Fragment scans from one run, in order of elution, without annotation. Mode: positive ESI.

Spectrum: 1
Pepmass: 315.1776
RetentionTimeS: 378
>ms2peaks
x=298.1780 y=1868
x=215.1791 y=5991
x=191.1042 y=2747
x=187.1454 y=1904
x=187.1127 y=1978
x=177.0903 y=3369
x=173.1306 y=4341
x=169.1000 y=2673
x=163.0744 y=2344
x=159.1190 y=3955
x=159.0834 y=2087
x=155.0885 y=2234
x=145.1017 y=9321
x=144.1006 y=2032
x=143.0875 y=1849
x=141.0720 y=1849
x=139.0778 y=1978
x=137.0604 y=1959
x=136.9897 y=1868
x=135.1147 y=2490
x=131.0852 y=10000
x=129.0684 y=2069
x=123.1155 y=2014
x=119.0846 y=3279
x=117.0708 y=5879
x=111.0442 y=6245
x=105.0686 y=2216
x=91.0540 y=2161
END

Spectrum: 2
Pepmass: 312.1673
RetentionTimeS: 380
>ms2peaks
x=266.2698 y=4590
x=250.1288 y=4521
x=232.1275 y=3972
x=229.1564 y=3972
x=212.1088 y=4109
x=198.1358 y=4041
x=197.0228 y=4177
x=191.0375 y=4727
x=185.1069 y=4041
x=185.0447 y=4041
x=181.0168 y=4109
x=179.0302 y=4385
x=175.1240 y=3904
x=173.0103 y=7534
x=171.1099 y=4109
x=167.0883 y=4314
x=165.0929 y=4246
x=163.0764 y=4453
x=159.0631 y=4177
x=151.0763 y=3972
x=145.0971 y=4246
x=143.0809 y=4590
x=143.0214 y=3972
x=136.9958 y=3904
x=131.0856 y=10000
x=121.0936 y=4246
x=107.0161 y=4246
x=98.9764 y=4385
END

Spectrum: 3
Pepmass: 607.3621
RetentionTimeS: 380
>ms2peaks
x=605.4606 y=541
x=605.3213 y=740
x=527.3378 y=848
x=526.3185 y=1090
x=525.3184 y=1555
x=457.2677 y=707
x=373.2401 y=624
x=373.1247 y=607
x=354.2529 y=549
x=343.2226 y=2379
x=341.2133 y=1040
x=339.1849 y=765
x=337.1703 y=740
x=325.1465 y=749
x=324.1953 y=774
x=316.1935 y=2363
x=315.1927 y=10000
x=309.1974 y=541
x=303.2296 y=740
x=293.2036 y=607
x=289.1503 y=715
x=233.0936 y=533
x=213.1680 y=566
x=195.1024 y=541
x=180.0969 y=674
x=149.1000 y=990
x=117.0668 y=740
x=95.0840 y=732
END

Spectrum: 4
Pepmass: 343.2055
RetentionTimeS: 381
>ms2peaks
x=309.1106 y=2878
x=298.2474 y=2251
x=229.1556 y=3118
x=211.1474 y=6885
x=211.1171 y=2380
x=192.1021 y=3528
x=185.1311 y=2966
x=183.1172 y=3074
x=174.0915 y=4114
x=171.0757 y=2273
x=169.1014 y=6406
x=168.0977 y=3616
x=163.1480 y=2467
x=162.0879 y=2749
x=159.1181 y=2727
x=155.0862 y=5713
x=154.0780 y=2532
x=147.1131 y=2489
x=145.0994 y=2229
x=143.0870 y=4373
x=141.0713 y=10000
x=134.0943 y=3030
x=133.0969 y=2164
x=131.0862 y=8638
x=129.0691 y=4675
x=121.0996 y=2360
x=117.0717 y=4915
x=105.0697 y=2815
END

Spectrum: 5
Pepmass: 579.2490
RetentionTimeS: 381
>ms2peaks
x=577.2802 y=257
x=562.3823 y=233
x=561.2753 y=481
x=481.3220 y=248
x=445.2926 y=233
x=395.2816 y=351
x=355.2765 y=338
x=354.2693 y=3113
x=353.3612 y=215
x=353.3130 y=224
x=353.2661 y=10000
x=341.0554 y=616
x=315.1896 y=517
x=313.2716 y=354
x=309.1166 y=305
x=267.1382 y=221
x=263.1297 y=366
x=258.2776 y=215
x=249.0059 y=1632
x=247.0450 y=257
x=230.9917 y=991
x=212.9852 y=251
x=193.0817 y=254
x=169.0455 y=230
x=159.1187 y=221
x=149.0199 y=363
x=123.1156 y=296
x=115.0367 y=314
END

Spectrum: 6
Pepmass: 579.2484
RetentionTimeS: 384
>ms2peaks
x=577.2881 y=1689
x=513.3462 y=612
x=456.3607 y=585
x=438.3466 y=760
x=437.3389 y=1837
x=375.1559 y=626
x=370.1413 y=673
x=354.2671 y=1757
x=353.2654 y=10000
x=351.2651 y=626
x=341.0484 y=652
x=327.1284 y=1104
x=313.2487 y=599
x=271.2089 y=599
x=249.1883 y=538
x=249.0017 y=854
x=230.9949 y=1171
x=219.1755 y=1063
x=193.1612 y=841
x=187.1404 y=707
x=173.1312 y=572
x=171.1097 y=599
x=165.1322 y=545
x=149.0214 y=579
x=137.0938 y=1225
x=135.1153 y=814
x=127.1129 y=1050
x=115.0354 y=667
END

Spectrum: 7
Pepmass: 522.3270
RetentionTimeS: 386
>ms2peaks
x=505.3436 y=617
x=479.3098 y=651
x=456.2203 y=611
x=440.2677 y=450
x=433.3215 y=510
x=413.2646 y=497
x=341.2891 y=443
x=301.2184 y=497
x=268.2775 y=450
x=258.1183 y=470
x=248.1657 y=476
x=236.1489 y=953
x=227.1832 y=429
x=203.1849 y=450
x=192.1367 y=463
x=185.0778 y=638
x=184.0732 y=10000
x=179.0783 y=456
x=161.1366 y=443
x=149.1258 y=611
x=147.1227 y=490
x=145.0498 y=1403
x=143.0858 y=463
x=123.1190 y=450
x=107.0882 y=604
x=105.0672 y=1053
x=104.1067 y=3074
x=95.0821 y=443
END

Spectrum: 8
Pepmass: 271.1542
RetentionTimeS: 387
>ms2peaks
x=211.1408 y=1774
x=187.0699 y=1597
x=183.1140 y=1896
x=181.0987 y=1528
x=170.1023 y=2551
x=169.1009 y=4924
x=168.0900 y=1719
x=167.0838 y=3806
x=165.0708 y=1500
x=157.0690 y=1692
x=156.0909 y=2974
x=155.0860 y=5908
x=154.0759 y=4065
x=153.0702 y=4980
x=143.0833 y=2087
x=142.0748 y=2292
x=141.0686 y=8008
x=137.1309 y=2074
x=131.0840 y=1624
x=130.0739 y=1569
x=129.0698 y=10000
x=128.0603 y=5073
x=121.1019 y=2443
x=118.0751 y=1542
x=117.0694 y=3833
x=115.0536 y=2578
x=107.0865 y=2510
x=105.0712 y=3589
END

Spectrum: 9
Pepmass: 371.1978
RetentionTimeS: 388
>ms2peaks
x=347.1557 y=1964
x=335.1544 y=1904
x=281.1104 y=1846
x=275.1231 y=1935
x=255.1351 y=2113
x=246.0504 y=1875
x=243.1426 y=2024
x=230.1273 y=2053
x=202.1278 y=1786
x=196.1237 y=1786
x=195.0296 y=1815
x=189.1702 y=1964
x=187.1389 y=1815
x=184.1171 y=2113
x=177.0968 y=1995
x=177.0067 y=1964
x=160.1163 y=1815
x=159.1181 y=1846
x=158.9960 y=3660
x=152.1175 y=1786
x=149.0600 y=1875
x=141.0172 y=1904
x=137.0582 y=7681
x=135.0779 y=1846
x=134.1017 y=1815
x=121.1023 y=1815
x=119.0921 y=1875
x=98.9755 y=10000
END

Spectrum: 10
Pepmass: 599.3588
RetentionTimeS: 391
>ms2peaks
x=597.3653 y=1795
x=597.2794 y=1121
x=576.3130 y=1066
x=544.8959 y=827
x=541.3802 y=1893
x=540.3740 y=6204
x=539.3685 y=10000
x=538.3509 y=762
x=530.2385 y=935
x=479.3549 y=946
x=389.2641 y=4068
x=372.2598 y=762
x=371.2553 y=4329
x=359.1759 y=1164
x=341.2115 y=1381
x=330.2214 y=751
x=329.2368 y=925
x=322.2487 y=729
x=313.1115 y=772
x=290.1445 y=762
x=255.1424 y=762
x=252.1291 y=1589
x=251.1246 y=4514
x=233.1174 y=1131
x=211.1484 y=718
x=191.1089 y=914
x=186.1137 y=816
x=177.1630 y=1142
END

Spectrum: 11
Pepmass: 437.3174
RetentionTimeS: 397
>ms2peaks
x=256.2155 y=2644
x=255.2124 y=10000
x=232.9778 y=3013
x=213.1618 y=5464
x=211.1433 y=2676
x=199.1468 y=5562
x=185.1301 y=2852
x=183.1198 y=3206
x=175.1474 y=2563
x=160.9590 y=2468
x=159.1158 y=4214
x=157.0992 y=3093
x=151.1133 y=2676
x=149.0972 y=2996
x=147.1172 y=4407
x=145.1013 y=3333
x=139.1095 y=2725
x=137.1289 y=3108
x=135.1173 y=2452
x=133.1022 y=5625
x=125.0592 y=2693
x=124.1209 y=2612
x=123.1169 y=2932
x=121.1014 y=6313
x=119.0862 y=4392
x=109.1016 y=4456
x=107.0862 y=2563
x=105.0686 y=5864
END

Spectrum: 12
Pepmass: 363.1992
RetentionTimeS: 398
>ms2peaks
x=352.1808 y=1594
x=348.2581 y=2515
x=347.2593 y=10000
x=347.1939 y=2351
x=319.2635 y=2189
x=306.2063 y=1594
x=305.2424 y=1567
x=283.2174 y=1567
x=282.0965 y=1621
x=259.0169 y=2028
x=249.1967 y=1621
x=239.1763 y=3945
x=238.1551 y=2162
x=229.1239 y=1621
x=218.1221 y=1541
x=213.1773 y=1757
x=213.1337 y=2054
x=201.0886 y=2433
x=181.1244 y=1541
x=135.1157 y=1865
x=133.0985 y=1594
x=131.0850 y=2703
x=127.0237 y=1892
x=125.0598 y=2864
x=123.0815 y=1567
x=121.1003 y=2378
x=120.0900 y=1621
x=105.0011 y=6782
END

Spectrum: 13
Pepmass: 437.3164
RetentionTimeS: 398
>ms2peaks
x=371.1571 y=4231
x=255.2132 y=3140
x=231.2102 y=3174
x=227.1782 y=5630
x=215.1846 y=2969
x=209.1270 y=4402
x=203.1383 y=2969
x=199.1463 y=4641
x=189.1624 y=3174
x=161.1303 y=6313
x=159.1164 y=4641
x=157.1019 y=3311
x=149.0954 y=2900
x=147.1167 y=7065
x=145.1014 y=3721
x=143.0840 y=3242
x=139.1113 y=3652
x=135.1157 y=3618
x=133.1021 y=8159
x=123.1154 y=6792
x=122.1034 y=3687
x=121.1011 y=10000
x=121.0640 y=3789
x=119.0848 y=4846
x=109.1042 y=5562
x=107.0842 y=3857
x=105.0709 y=4949
x=97.0667 y=3516
END

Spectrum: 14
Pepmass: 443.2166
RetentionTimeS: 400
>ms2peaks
x=441.3318 y=690
x=437.1782 y=572
x=425.3452 y=581
x=398.6978 y=627
x=385.2498 y=663
x=384.2249 y=2052
x=383.2202 y=10000
x=376.1827 y=926
x=363.2015 y=608
x=357.1922 y=608
x=323.1938 y=590
x=311.2419 y=627
x=311.2033 y=636
x=309.2242 y=590
x=275.1540 y=599
x=231.2225 y=1081
x=226.1724 y=572
x=217.1182 y=681
x=193.0486 y=636
x=173.1444 y=608
x=157.0993 y=563
x=147.0265 y=599
x=123.1157 y=572
x=121.0641 y=899
x=109.0643 y=1108
x=107.0514 y=608
x=105.0695 y=590
x=98.0352 y=708
END

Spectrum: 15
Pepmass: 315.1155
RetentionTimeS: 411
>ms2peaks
x=249.1257 y=2085
x=241.1924 y=2659
x=213.1303 y=1843
x=211.1563 y=1903
x=189.1332 y=1964
x=185.1321 y=3474
x=185.0934 y=1964
x=183.1167 y=3535
x=181.1015 y=1903
x=178.0728 y=1873
x=169.1009 y=3171
x=166.0762 y=2175
x=157.1003 y=3838
x=156.0864 y=2778
x=155.0864 y=3232
x=153.0662 y=2024
x=143.0849 y=3806
x=142.0809 y=1934
x=141.0695 y=3354
x=133.1010 y=3958
x=131.0833 y=7158
x=129.0710 y=4199
x=121.1031 y=2206
x=121.0650 y=2235
x=119.0849 y=3293
x=118.0729 y=1903
x=117.0702 y=10000
x=105.0707 y=2235
END

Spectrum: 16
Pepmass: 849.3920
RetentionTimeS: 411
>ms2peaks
x=587.6726 y=263
x=581.2927 y=678
x=577.2984 y=323
x=556.3582 y=315
x=533.2966 y=285
x=499.3713 y=456
x=498.3557 y=826
x=497.3597 y=2676
x=496.3488 y=404
x=495.3412 y=953
x=491.2872 y=411
x=377.2494 y=330
x=376.2537 y=856
x=375.2480 y=1490
x=374.2315 y=456
x=373.2319 y=2710
x=367.2909 y=437
x=365.2064 y=522
x=331.1143 y=274
x=329.1402 y=326
x=328.1312 y=997
x=327.1244 y=1971
x=325.0944 y=411
x=311.1329 y=586
x=310.1175 y=2186
x=309.1154 y=10000
x=308.1012 y=289
x=307.0969 y=860
END

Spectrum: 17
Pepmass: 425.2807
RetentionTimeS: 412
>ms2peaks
x=355.2155 y=1910
x=309.1123 y=2333
x=299.2009 y=3003
x=285.2568 y=2085
x=271.2102 y=3599
x=269.1888 y=4517
x=262.1583 y=1886
x=253.1945 y=2656
x=198.0714 y=1886
x=183.1060 y=2307
x=175.0767 y=2927
x=167.1038 y=1737
x=163.1062 y=3003
x=162.0883 y=3225
x=161.1312 y=10000
x=159.1148 y=2010
x=149.1342 y=2556
x=147.1137 y=3523
x=145.0996 y=3474
x=143.0841 y=1787
x=141.0694 y=2729
x=133.0996 y=4170
x=131.0837 y=2729
x=123.1176 y=2357
x=121.1027 y=3027
x=109.0632 y=3647
x=105.0677 y=1862
x=99.0444 y=2681
END

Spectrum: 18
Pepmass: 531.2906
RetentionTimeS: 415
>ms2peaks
x=529.3969 y=380
x=497.3519 y=663
x=496.3468 y=3154
x=495.3439 y=10000
x=495.1299 y=349
x=469.2091 y=380
x=435.3211 y=395
x=427.3575 y=344
x=412.2973 y=375
x=411.2854 y=1311
x=355.2218 y=658
x=329.2524 y=476
x=328.2286 y=501
x=327.2281 y=3059
x=325.0350 y=349
x=297.0135 y=344
x=271.0107 y=349
x=269.0145 y=440
x=249.1415 y=380
x=214.9745 y=400
x=211.0089 y=359
x=206.1272 y=339
x=204.1133 y=425
x=191.1021 y=628
x=163.1535 y=344
x=143.0809 y=344
x=139.1085 y=506
x=115.0755 y=339
END

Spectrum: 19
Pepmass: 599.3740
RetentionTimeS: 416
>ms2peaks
x=597.3754 y=10000
x=581.3992 y=1534
x=541.3853 y=2007
x=540.3730 y=2917
x=539.3677 y=5176
x=538.3623 y=1517
x=537.3604 y=2242
x=388.2663 y=1703
x=387.2430 y=1619
x=291.1507 y=1686
x=251.1269 y=1400
x=233.1539 y=1500
x=225.1601 y=1619
x=223.1469 y=2192
x=212.1574 y=1619
x=199.1445 y=1467
x=193.1015 y=1552
x=189.1277 y=1804
x=185.1317 y=1956
x=171.1160 y=2125
x=167.1048 y=2141
x=159.1132 y=1956
x=149.0965 y=3154
x=145.1008 y=1686
x=135.0773 y=1619
x=121.0615 y=1450
x=119.0870 y=2512
x=109.1014 y=3340
END

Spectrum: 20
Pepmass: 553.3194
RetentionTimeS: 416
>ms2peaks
x=551.3553 y=1566
x=551.2896 y=716
x=551.2343 y=1013
x=550.3809 y=1136
x=549.2649 y=972
x=534.3004 y=665
x=531.2618 y=1340
x=521.2695 y=2036
x=520.8477 y=675
x=512.3348 y=675
x=496.3468 y=1514
x=495.3409 y=10000
x=493.3262 y=1248
x=467.2343 y=696
x=465.2955 y=808
x=453.2628 y=1074
x=382.2717 y=665
x=359.1911 y=696
x=355.1610 y=696
x=350.8963 y=686
x=345.2404 y=2711
x=330.7208 y=686
x=327.2050 y=675
x=185.0916 y=859
x=184.0726 y=1576
x=149.1305 y=767
x=135.1154 y=1013
x=105.0726 y=788
END

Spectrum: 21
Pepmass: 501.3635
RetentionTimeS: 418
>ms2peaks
x=499.3676 y=7856
x=498.3625 y=10000
x=480.3599 y=1188
x=434.2602 y=657
x=416.3379 y=594
x=348.2457 y=648
x=347.2440 y=1971
x=346.2415 y=2178
x=345.2404 y=639
x=343.2276 y=792
x=331.2515 y=1350
x=330.2444 y=3501
x=329.2422 y=783
x=327.1297 y=612
x=294.2236 y=684
x=255.2062 y=900
x=251.1782 y=612
x=201.1622 y=801
x=201.0995 y=585
x=191.1004 y=1702
x=173.1311 y=882
x=159.1158 y=846
x=157.1014 y=585
x=148.1189 y=585
x=147.1179 y=1377
x=135.1193 y=1098
x=133.1009 y=1620
x=119.0917 y=603
END

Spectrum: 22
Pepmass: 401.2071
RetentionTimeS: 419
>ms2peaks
x=399.3326 y=9444
x=399.2994 y=8737
x=357.1627 y=7748
x=326.1185 y=8031
x=316.1732 y=7325
x=285.2039 y=10000
x=281.1407 y=8172
x=272.0702 y=8737
x=259.1476 y=7046
x=253.0424 y=8031
x=245.0932 y=7466
x=195.0635 y=8455
x=193.1863 y=7046
x=191.1503 y=8596
x=181.1052 y=8596
x=173.0967 y=7466
x=167.0832 y=7890
x=165.0545 y=9015
x=159.1104 y=7325
x=154.0481 y=8596
x=145.0995 y=8455
x=137.0586 y=7607
x=127.1132 y=7748
x=121.0965 y=7325
x=109.1034 y=7325
x=107.0861 y=7188
x=98.9771 y=7890
x=95.0821 y=7890
END

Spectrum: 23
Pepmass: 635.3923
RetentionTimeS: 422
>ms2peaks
x=331.2223 y=1395
x=331.1859 y=594
x=330.2101 y=2322
x=329.2084 y=10000
x=309.1129 y=259
END

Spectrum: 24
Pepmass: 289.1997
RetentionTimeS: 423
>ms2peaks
x=236.0804 y=1484
x=229.1901 y=1718
x=226.1273 y=1694
x=223.0256 y=1438
x=215.1777 y=5659
x=204.1452 y=1438
x=187.1165 y=1857
x=173.1324 y=1764
x=170.1069 y=1718
x=160.0891 y=1671
x=159.1169 y=6704
x=157.1009 y=2205
x=157.0318 y=1531
x=154.0781 y=1531
x=147.0819 y=1438
x=145.1011 y=2529
x=143.0881 y=1438
x=141.0721 y=2529
x=135.0822 y=1671
x=133.1024 y=2158
x=131.0856 y=10000
x=127.0731 y=1438
x=121.1034 y=2783
x=117.0692 y=4895
x=115.0545 y=1949
x=103.0575 y=1741
x=99.0823 y=1764
x=93.0709 y=2576
END

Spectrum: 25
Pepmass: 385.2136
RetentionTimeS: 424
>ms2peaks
x=383.4136 y=6805
x=365.2293 y=6387
x=343.1488 y=7918
x=333.1545 y=6387
x=331.1560 y=7220
x=319.1560 y=6528
x=315.1864 y=7220
x=315.1299 y=8195
x=311.1714 y=7635
x=293.1463 y=6387
x=273.1502 y=9025
x=258.8568 y=8472
x=233.1266 y=6667
x=217.0447 y=7220
x=211.0584 y=7918
x=198.1278 y=8195
x=189.0160 y=10000
x=185.1371 y=7780
x=184.0259 y=8610
x=180.1427 y=7220
x=169.0521 y=6805
x=161.0777 y=7780
x=160.1194 y=8887
x=155.0852 y=6805
x=142.0167 y=6943
x=133.1014 y=8195
x=121.0990 y=7497
x=91.0166 y=6387
END

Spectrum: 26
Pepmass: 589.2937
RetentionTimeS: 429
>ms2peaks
x=512.3592 y=202
x=510.3262 y=679
x=509.3238 y=1938
x=507.3030 y=364
x=442.2702 y=229
x=441.2651 y=227
x=367.0670 y=200
x=331.1530 y=205
x=330.1492 y=286
x=320.1694 y=326
x=319.1633 y=1995
x=318.1498 y=1869
x=317.1476 y=10000
x=316.1342 y=234
x=315.1304 y=317
x=314.1479 y=225
x=313.1459 y=369
x=311.1299 y=270
x=201.1275 y=232
END

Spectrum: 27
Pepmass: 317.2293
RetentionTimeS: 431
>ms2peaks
x=265.1046 y=1251
x=243.2045 y=1581
x=201.1255 y=2056
x=187.1439 y=1305
x=183.1143 y=1436
x=175.1499 y=1370
x=173.1309 y=1699
x=173.0938 y=1633
x=171.1128 y=1331
x=169.1003 y=2781
x=161.0962 y=2081
x=159.1129 y=3386
x=155.0807 y=2069
x=146.1010 y=1436
x=145.0996 y=5298
x=143.0842 y=4756
x=141.0684 y=2898
x=133.0997 y=1633
x=131.0860 y=10000
x=129.0694 y=6836
x=128.0634 y=1765
x=121.0991 y=1489
x=119.0853 y=4019
x=117.0695 y=5679
x=107.0842 y=1726
x=105.0697 y=3057
x=95.0846 y=1305
x=91.0554 y=1897
END

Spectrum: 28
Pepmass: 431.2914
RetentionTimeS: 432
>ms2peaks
x=395.2985 y=1006
x=367.2994 y=1304
x=367.2121 y=1151
x=315.1606 y=1333
x=313.1518 y=911
x=295.2377 y=1083
x=269.1884 y=10000
x=267.1724 y=1486
x=251.1769 y=2052
x=241.1886 y=1006
x=237.1694 y=892
x=205.1935 y=1006
x=199.1484 y=1055
x=199.1151 y=1006
x=189.1233 y=978
x=187.1107 y=939
x=181.1022 y=901
x=175.1112 y=1208
x=173.0912 y=1112
x=161.1318 y=930
x=159.1150 y=1918
x=151.1103 y=959
x=147.1167 y=1284
x=145.1023 y=1649
x=135.0794 y=1064
x=125.0607 y=911
x=121.0643 y=2139
x=113.0615 y=1199
END

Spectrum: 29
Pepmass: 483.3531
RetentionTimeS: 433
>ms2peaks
x=481.3627 y=10000
x=481.3072 y=4644
x=443.3564 y=1881
x=441.3219 y=3818
x=439.3139 y=5727
x=435.1303 y=2252
x=429.2883 y=1995
x=397.3161 y=4988
x=391.1194 y=1825
x=330.2518 y=2821
x=329.2413 y=5131
x=321.2724 y=1995
x=316.2636 y=1825
x=313.2427 y=3848
x=269.7750 y=1853
x=265.1598 y=1853
x=219.0068 y=2110
x=218.0859 y=2138
x=197.0863 y=1825
x=187.0356 y=3221
x=175.1158 y=2222
x=173.1357 y=2252
x=169.1005 y=1795
x=159.1129 y=2594
x=157.1010 y=1853
x=135.1151 y=3162
x=119.0857 y=1881
x=107.0817 y=1881
END

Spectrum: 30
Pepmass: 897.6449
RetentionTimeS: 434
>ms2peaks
x=895.5052 y=606
x=893.5886 y=504
x=681.2899 y=504
x=599.2488 y=475
x=541.0969 y=431
x=508.3235 y=533
x=497.3575 y=796
x=493.3413 y=467
x=487.3308 y=1847
x=486.3320 y=657
x=486.2572 y=569
x=485.3857 y=627
x=485.3257 y=825
x=484.3821 y=3899
x=483.3776 y=10000
x=482.3729 y=803
x=481.3628 y=3232
x=478.3221 y=453
x=474.2784 y=482
x=453.2979 y=1051
x=449.1613 y=467
x=441.8774 y=460
x=439.3044 y=679
x=438.3039 y=2510
x=437.2995 y=8159
x=395.2062 y=453
x=382.1699 y=475
x=377.2680 y=460
END

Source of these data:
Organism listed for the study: Scleractinia
Mass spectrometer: maXis
Preparation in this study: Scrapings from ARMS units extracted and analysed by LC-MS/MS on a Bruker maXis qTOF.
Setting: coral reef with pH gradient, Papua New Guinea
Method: maXis qTOF LC-MS
Material: ARMS unit scrapings
Data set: Papua New Guinea pH gradient ARMS
Repository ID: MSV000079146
